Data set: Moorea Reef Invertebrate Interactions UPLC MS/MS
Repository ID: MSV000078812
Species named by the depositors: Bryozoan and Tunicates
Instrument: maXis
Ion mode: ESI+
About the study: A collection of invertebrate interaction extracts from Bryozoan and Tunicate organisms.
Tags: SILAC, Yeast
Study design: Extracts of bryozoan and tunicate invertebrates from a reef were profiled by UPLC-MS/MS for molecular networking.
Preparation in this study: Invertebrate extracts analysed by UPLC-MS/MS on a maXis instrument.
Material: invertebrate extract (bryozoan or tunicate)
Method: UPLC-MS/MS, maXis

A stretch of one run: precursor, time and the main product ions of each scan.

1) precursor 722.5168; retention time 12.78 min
[719.572, 33]
[719.522, 21]
[685.437, 45]
[591.493, 100]
[482.535, 21]
[393.135, 22]
[359.258, 31]
[244.926, 21]
[243.940, 40]
[226.954, 49]
[213.126, 22]
[203.144, 28]
[193.084, 22]
[164.015, 22]

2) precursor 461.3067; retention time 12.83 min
[459.412, 52]
[459.344, 47]
[459.297, 35]
[459.258, 32]
[387.270, 36]
[325.843, 31]
[297.942, 40]
[290.756, 32]
[285.062, 36]
[226.956, 100]
[195.001, 42]
[193.079, 34]
[149.102, 35]
[135.004, 39]

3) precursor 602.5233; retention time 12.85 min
[599.494, 43]
[531.430, 39]
[434.890, 39]
[432.274, 44]
[430.923, 63]
[294.935, 47]
[261.178, 40]
[227.025, 40]
[226.952, 100]
[216.924, 40]
[208.943, 40]
[207.101, 40]
[158.965, 97]
[90.982, 58]

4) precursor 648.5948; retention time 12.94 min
[646.496, 59]
[589.419, 53]
[521.340, 45]
[430.906, 52]
[378.045, 47]
[369.195, 56]
[309.186, 60]
[293.308, 46]
[291.196, 46]
[268.118, 47]
[247.257, 42]
[243.947, 84]
[226.944, 100]
[194.085, 45]

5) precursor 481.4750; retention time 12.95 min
[481.469, 65]
[479.284, 45]
[451.466, 34]
[298.336, 34]
[277.142, 28]
[265.823, 28]
[243.258, 32]
[242.246, 44]
[241.234, 32]
[240.234, 100]
[214.223, 32]
[171.003, 32]
[159.858, 31]
[76.086, 33]

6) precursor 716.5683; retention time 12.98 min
[680.614, 16]
[648.586, 16]
[645.423, 15]
[644.534, 17]
[576.534, 29]
[570.850, 19]
[340.290, 15]
[339.291, 43]
[337.275, 32]
[275.277, 15]
[242.924, 15]
[226.950, 100]
[184.073, 19]
[163.144, 17]

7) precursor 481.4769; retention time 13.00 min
[479.285, 20]
[454.485, 25]
[325.171, 21]
[309.175, 24]
[291.155, 24]
[242.242, 100]
[240.264, 30]
[240.233, 45]
[230.934, 22]
[221.263, 20]
[184.168, 26]
[175.073, 19]
[162.944, 23]
[153.059, 21]

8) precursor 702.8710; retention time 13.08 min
[631.524, 8]
[430.911, 7]
[429.739, 6]
[362.924, 42]
[356.372, 6]
[324.268, 6]
[294.935, 18]
[227.957, 11]
[226.950, 100]
[195.004, 7]
[184.074, 12]
[158.963, 7]
[125.000, 6]
[70.933, 5]

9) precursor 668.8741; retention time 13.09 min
[666.536, 31]
[665.435, 42]
[593.851, 27]
[465.228, 34]
[430.920, 31]
[399.157, 27]
[363.121, 34]
[362.929, 100]
[320.294, 27]
[294.938, 41]
[227.958, 59]
[226.950, 96]
[224.050, 35]
[158.961, 75]

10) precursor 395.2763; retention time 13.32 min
[369.768, 72]
[368.228, 67]
[347.176, 77]
[343.203, 91]
[331.219, 73]
[320.119, 68]
[315.169, 73]
[314.200, 100]
[311.197, 70]
[280.057, 64]
[267.162, 69]
[254.147, 68]
[168.081, 64]
[163.020, 65]

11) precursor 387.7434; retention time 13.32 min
[364.767, 21]
[359.187, 27]
[355.092, 20]
[342.190, 26]
[341.176, 100]
[339.222, 28]
[303.238, 22]
[293.181, 34]
[285.171, 32]
[282.274, 23]
[267.162, 29]
[232.928, 20]
[214.917, 30]
[136.928, 33]

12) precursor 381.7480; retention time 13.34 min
[341.176, 100]
[339.221, 60]
[332.862, 56]
[331.211, 46]
[311.151, 46]
[303.858, 55]
[301.957, 46]
[232.927, 50]
[197.986, 49]
[188.037, 47]
[161.032, 49]
[134.844, 53]
[121.099, 45]
[111.125, 55]

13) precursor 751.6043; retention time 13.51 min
[695.395, 28]
[668.100, 24]
[640.763, 20]
[610.690, 19]
[563.518, 22]
[546.286, 23]
[468.336, 25]
[461.043, 24]
[422.880, 20]
[390.883, 25]
[364.277, 20]
[184.074, 100]
[184.048, 27]
[120.123, 25]

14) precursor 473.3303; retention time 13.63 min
[432.885, 60]
[432.356, 61]
[415.140, 67]
[402.912, 71]
[400.819, 65]
[376.858, 96]
[370.885, 63]
[354.886, 58]
[350.828, 82]
[340.823, 67]
[334.843, 67]
[269.121, 63]
[240.806, 69]
[200.057, 100]

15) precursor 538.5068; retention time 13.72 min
[507.501, 100]
[498.484, 58]
[482.705, 33]
[480.989, 41]
[480.513, 44]
[480.472, 68]
[457.764, 33]
[451.495, 38]
[444.470, 41]
[433.473, 34]
[415.821, 39]
[395.486, 71]
[385.947, 42]
[281.016, 43]

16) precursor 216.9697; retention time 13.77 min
[200.945, 45]
[199.994, 43]
[198.002, 100]
[186.923, 49]
[182.931, 41]
[179.986, 63]
[178.953, 56]
[175.003, 42]
[152.976, 38]
[149.975, 41]
[148.004, 39]
[139.956, 42]
[130.998, 57]
[51.068, 44]

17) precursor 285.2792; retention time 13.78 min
[264.912, 41]
[262.954, 41]
[258.941, 41]
[246.966, 52]
[244.937, 48]
[242.944, 41]
[234.950, 100]
[226.926, 60]
[219.928, 76]
[216.944, 49]
[208.922, 55]
[196.902, 42]
[184.935, 41]
[177.034, 51]

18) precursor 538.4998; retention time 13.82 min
[460.479, 34]
[451.494, 100]
[447.852, 34]
[442.987, 34]
[432.484, 43]
[430.847, 37]
[428.849, 46]
[414.354, 34]
[406.830, 31]
[404.480, 56]
[395.484, 49]
[368.381, 40]
[358.808, 35]
[324.866, 31]

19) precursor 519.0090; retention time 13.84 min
[498.484, 48]
[480.989, 52]
[480.535, 51]
[451.482, 48]
[442.477, 100]
[441.043, 49]
[439.044, 63]
[433.287, 52]
[415.067, 47]
[404.487, 50]
[404.439, 47]
[324.930, 57]
[230.922, 47]
[195.971, 49]
